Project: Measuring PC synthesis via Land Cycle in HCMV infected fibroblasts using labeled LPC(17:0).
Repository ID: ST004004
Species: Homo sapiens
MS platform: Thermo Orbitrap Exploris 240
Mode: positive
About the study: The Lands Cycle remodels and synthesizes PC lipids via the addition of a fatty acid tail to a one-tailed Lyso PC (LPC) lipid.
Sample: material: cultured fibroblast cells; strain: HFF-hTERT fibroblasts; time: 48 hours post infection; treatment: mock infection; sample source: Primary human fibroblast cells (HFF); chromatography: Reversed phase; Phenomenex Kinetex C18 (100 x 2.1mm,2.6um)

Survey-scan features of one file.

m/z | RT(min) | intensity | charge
484.275 | 14.62 | 7.3e4 | -
1462.399 | 14.71 | 9.6e4 | 2
1263.187 | 14.72 | 8.0e4 | 1
1499.410 | 14.80 | 5.0e4 | 2
1536.919 | 14.91 | 1.1e5 | -
1537.419 | 14.91 | 9.3e4 | 1
1538.918 | 14.91 | 8.0e4 | -
1573.930 | 14.99 | 6.8e4 | 2
904.832 | 15.01 | 7.7e4 | -
1331.250 | 15.15 | 2.0e5 | 1
258.270 | 15.15 | 9.1e4 | -
1648.446 | 15.17 | 8.8e4 | 1
1648.946 | 15.17 | 7.6e4 | 2
906.847 | 15.20 | 5.1e4 | -
1687.455 | 15.26 | 6.0e4 | 1
1684.958 | 15.27 | 5.3e4 | 1
1685.457 | 15.27 | 5.2e4 | 2
1723.466 | 15.34 | 6.4e4 | -
1722.966 | 15.35 | 6.8e4 | 1
546.359 | 15.39 | 6.2e4 | -
1759.975 | 15.41 | 7.1e4 | 1
1760.476 | 15.42 | 7.2e4 | 1
517.447 | 15.45 | 1.1e5 | -
904.832 | 15.45 | 8.5e4 | -
1834.491 | 15.54 | 7.7e4 | -
1400.316 | 15.56 | 9.1e4 | 1
349.259 | 15.56 | 6.1e4 | -
1399.313 | 15.56 | 5.8e4 | -
1872.002 | 15.61 | 5.4e4 | -
878.816 | 15.63 | 7.2e4 | -
962.906 | 15.72 | 6.0e4 | -
521.439 | 15.72 | 5.1e4 | -
878.816 | 15.82 | 7.4e4 | -
565.434 | 15.84 | 5.5e4 | -
904.832 | 16.00 | 9.1e4 | -
878.815 | 16.00 | 8.3e4 | -
279.249 | 16.02 | 5.3e4 | -
559.493 | 16.08 | 8.6e4 | -
221.117 | 16.20 | 8.3e4 | -
665.569 | 16.37 | 5.8e4 | -
